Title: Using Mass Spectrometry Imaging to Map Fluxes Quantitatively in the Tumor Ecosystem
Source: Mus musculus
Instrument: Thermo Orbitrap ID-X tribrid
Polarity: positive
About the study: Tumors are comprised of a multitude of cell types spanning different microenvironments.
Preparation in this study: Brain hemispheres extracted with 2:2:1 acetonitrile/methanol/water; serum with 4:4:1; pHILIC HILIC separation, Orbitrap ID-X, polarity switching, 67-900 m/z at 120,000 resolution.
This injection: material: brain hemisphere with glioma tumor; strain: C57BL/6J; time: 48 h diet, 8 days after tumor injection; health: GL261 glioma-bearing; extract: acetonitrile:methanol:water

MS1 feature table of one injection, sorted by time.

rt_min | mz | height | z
9.50 | 234.077 | 3.0e3 | -
9.54 | 87.044 | 7.2e3 | -
9.54 | 99.055 | 5.3e3 | -
9.54 | 132.065 | 3.5e3 | -
9.54 | 90.021 | 2.8e3 | -
9.57 | 203.150 | 5.4e4 | -
9.57 | 158.958 | 1.2e4 | -
9.57 | 89.060 | 6.0e3 | -
9.57 | 125.071 | 3.3e3 | -
9.57 | 471.885 | 3.1e3 | -
9.60 | 130.159 | 1.4e4 | -
9.60 | 123.964 | 6.9e3 | -
9.60 | 130.050 | 4.4e3 | -
9.60 | 102.055 | 3.9e3 | -
9.60 | 124.039 | 2.4e3 | -
9.60 | 115.123 | 2.4e3 | -
9.60 | 167.154 | 2.4e3 | -
9.63 | 212.092 | 3.6e4 | -
9.63 | 203.147 | 1.8e4 | -
9.63 | 369.250 | 1.8e4 | 1
9.63 | 185.128 | 9.6e3 | -
9.63 | 190.107 | 9.1e3 | -
9.63 | 93.040 | 8.2e3 | -
9.63 | 152.071 | 7.8e3 | -
9.63 | 116.071 | 6.2e3 | -
9.63 | 100.112 | 5.1e3 | -
9.63 | 116.002 | 4.0e3 | -
9.63 | 198.149 | 2.7e3 | -
9.63 | 92.032 | 2.7e3 | -
9.63 | 594.801 | 2.4e3 | -
9.67 | 79.042 | 5.9e4 | -
9.67 | 357.250 | 2.1e4 | 1
9.67 | 80.049 | 1.7e4 | -
9.67 | 750.791 | 1.2e4 | -
9.67 | 179.128 | 1.0e4 | -
9.67 | 144.980 | 9.7e3 | -
9.67 | 87.044 | 8.3e3 | -
9.67 | 158.154 | 7.0e3 | -
9.67 | 123.100 | 6.6e3 | -
9.67 | 100.076 | 6.0e3 | -
9.67 | 86.060 | 5.9e3 | -
9.67 | 86.096 | 3.7e3 | -
9.67 | 123.040 | 3.1e3 | -
9.67 | 126.066 | 3.0e3 | -
9.70 | 116.143 | 6.8e3 | -
9.70 | 154.123 | 3.4e3 | -
9.73 | 105.045 | 1.5e4 | -
9.73 | 173.477 | 1.3e4 | -
9.73 | 123.080 | 5.4e3 | -
9.73 | 96.044 | 3.4e3 | -
9.76 | 306.082 | 2.6e4 | -
9.76 | 115.087 | 9.0e3 | -
9.76 | 113.107 | 7.3e3 | -
9.76 | 288.071 | 6.1e3 | -
9.76 | 130.050 | 6.0e3 | -
9.76 | 139.018 | 5.4e3 | -
9.76 | 328.064 | 5.2e3 | -
9.76 | 132.102 | 5.1e3 | -
9.76 | 243.158 | 3.7e3 | -
9.76 | 145.985 | 3.6e3 | -
9.76 | 392.915 | 3.6e3 | -
9.76 | 105.070 | 2.9e3 | -
9.79 | 92.036 | 4.3e4 | -
9.79 | 177.975 | 1.1e4 | -
9.79 | 112.050 | 9.0e3 | -
9.79 | 158.154 | 8.4e3 | -
9.79 | 139.123 | 7.3e3 | -
9.79 | 84.044 | 4.3e3 | -
9.79 | 125.107 | 3.8e3 | -
9.79 | 202.967 | 3.4e3 | -
9.83 | 344.059 | 1.8e4 | -
9.83 | 130.086 | 5.6e3 | -
9.83 | 100.112 | 4.4e3 | -
9.83 | 360.033 | 3.1e3 | -
9.83 | 529.903 | 2.9e3 | -
9.83 | 393.920 | 2.7e3 | -
9.86 | 189.157 | 2.3e4 | -
9.86 | 158.959 | 2.1e4 | -
9.86 | 79.041 | 2.0e4 | -
9.86 | 304.066 | 1.5e4 | -
9.86 | 81.044 | 1.4e4 | -
9.86 | 367.135 | 1.2e4 | -
9.86 | 276.071 | 7.7e3 | -
9.86 | 188.070 | 6.0e3 | -
9.86 | 286.056 | 4.8e3 | -
9.86 | 258.061 | 4.8e3 | -
9.89 | 138.091 | 1.8e4 | -
9.89 | 93.040 | 8.5e3 | -
9.89 | 123.964 | 7.5e3 | -
9.89 | 103.075 | 5.2e3 | -
9.89 | 116.071 | 5.2e3 | -
9.89 | 102.055 | 3.9e3 | -
9.89 | 714.560 | 3.7e3 | -
9.89 | 111.080 | 3.5e3 | -
9.89 | 142.086 | 2.4e3 | -
9.89 | 204.089 | 2.3e3 | -
9.89 | 214.099 | 2.2e3 | -
9.92 | 81.045 | 5.9e4 | -
9.92 | 163.133 | 5.1e3 | -
9.92 | 139.018 | 4.9e3 | -
9.92 | 471.884 | 3.2e3 | -
9.92 | 126.091 | 2.4e3 | -
9.96 | 93.045 | 9.3e3 | -
9.96 | 121.086 | 8.2e3 | -
9.96 | 132.077 | 6.7e3 | -
9.96 | 89.060 | 6.1e3 | -
9.96 | 464.884 | 2.2e3 | -
9.99 | 100.076 | 4.8e3 | -
9.99 | 84.044 | 3.4e3 | -
9.99 | 139.050 | 3.0e3 | -
9.99 | 228.196 | 2.3e3 | -
10.02 | 91.029 | 5.1e4 | -
10.02 | 112.051 | 9.2e3 | -
10.02 | 95.060 | 8.5e3 | -
10.02 | 151.061 | 4.6e3 | -
10.02 | 590.800 | 2.4e3 | -
10.05 | 139.123 | 1.0e4 | -
10.05 | 113.107 | 9.5e3 | -
10.05 | 152.071 | 8.0e3 | -
10.05 | 612.812 | 7.7e3 | -
10.05 | 116.143 | 6.2e3 | -
10.05 | 100.112 | 5.0e3 | -
10.05 | 170.117 | 4.5e3 | -
10.05 | 199.180 | 4.5e3 | -
10.05 | 86.096 | 4.1e3 | -
10.05 | 115.123 | 3.6e3 | -
10.05 | 75.100 | 3.5e3 | -
10.05 | 105.954 | 2.8e3 | -
10.05 | 155.070 | 2.6e3 | -
10.05 | 124.059 | 2.4e3 | -
10.09 | 115.087 | 8.5e3 | -
10.09 | 111.092 | 5.7e3 | -
10.09 | 194.117 | 2.6e3 | -
10.09 | 124.076 | 2.5e3 | -
10.12 | 253.965 | 1.0e4 | -
10.12 | 236.934 | 9.1e3 | -
10.12 | 188.070 | 5.9e3 | -
10.12 | 111.055 | 4.9e3 | -
10.12 | 148.060 | 3.9e3 | -
10.12 | 116.107 | 2.2e3 | -
10.15 | 352.928 | 4.2e4 | -
10.15 | 91.028 | 1.4e4 | -
10.15 | 454.858 | 1.1e4 | -
10.15 | 88.076 | 5.3e3 | -
10.15 | 374.910 | 5.2e3 | -
10.15 | 163.133 | 5.1e3 | -
10.15 | 105.070 | 3.3e3 | -
10.15 | 528.887 | 2.7e3 | -
10.18 | 81.044 | 1.7e4 | -
10.18 | 190.107 | 8.6e3 | -
10.18 | 95.060 | 6.5e3 | -
10.18 | 89.060 | 6.2e3 | -
10.18 | 184.073 | 4.6e3 | -
10.18 | 99.055 | 4.5e3 | -
10.18 | 130.050 | 3.6e3 | -
10.18 | 106.052 | 3.0e3 | -
10.18 | 97.076 | 3.0e3 | -
10.18 | 91.054 | 2.9e3 | -
10.18 | 629.838 | 2.4e3 | -
10.22 | 176.965 | 9.8e3 | -
10.22 | 123.964 | 8.7e3 | -
10.22 | 86.060 | 8.3e3 | -
10.22 | 112.051 | 8.2e3 | -
10.22 | 161.165 | 7.8e3 | -
10.22 | 72.081 | 7.6e3 | -
10.22 | 132.056 | 5.0e3 | -
10.22 | 102.055 | 4.1e3 | -
10.22 | 86.096 | 3.3e3 | -
10.22 | 191.139 | 3.2e3 | -
10.22 | 167.154 | 2.8e3 | -
10.25 | 574.827 | 2.4e4 | -
10.25 | 121.086 | 1.0e4 | -
10.25 | 634.794 | 6.0e3 | -
10.25 | 123.080 | 5.8e3 | -
10.25 | 195.123 | 5.3e3 | -
10.25 | 214.927 | 5.2e3 | -
10.25 | 163.133 | 4.7e3 | -
10.25 | 152.092 | 4.5e3 | -
10.25 | 145.985 | 3.9e3 | -
10.25 | 96.044 | 3.2e3 | -
10.25 | 75.100 | 3.1e3 | -
10.25 | 124.039 | 2.7e3 | -
10.28 | 90.091 | 1.5e4 | -
10.28 | 87.044 | 7.3e3 | -
10.28 | 115.050 | 2.3e3 | -
10.31 | 152.070 | 5.4e3 | -
10.31 | 125.107 | 3.4e3 | -
10.31 | 200.128 | 2.3e3 | -
10.35 | 115.087 | 1.1e4 | -
10.35 | 123.964 | 7.9e3 | -
10.35 | 236.934 | 6.2e3 | -
10.35 | 246.176 | 3.8e3 | -
10.35 | 196.133 | 2.3e3 | -
10.35 | 107.070 | 2.2e3 | -
10.35 | 138.055 | 2.2e3 | -
10.38 | 254.949 | 1.7e4 | -
10.38 | 173.478 | 1.2e4 | -
10.38 | 114.091 | 9.9e3 | -
10.38 | 83.060 | 8.0e3 | -
10.38 | 190.107 | 8.0e3 | -
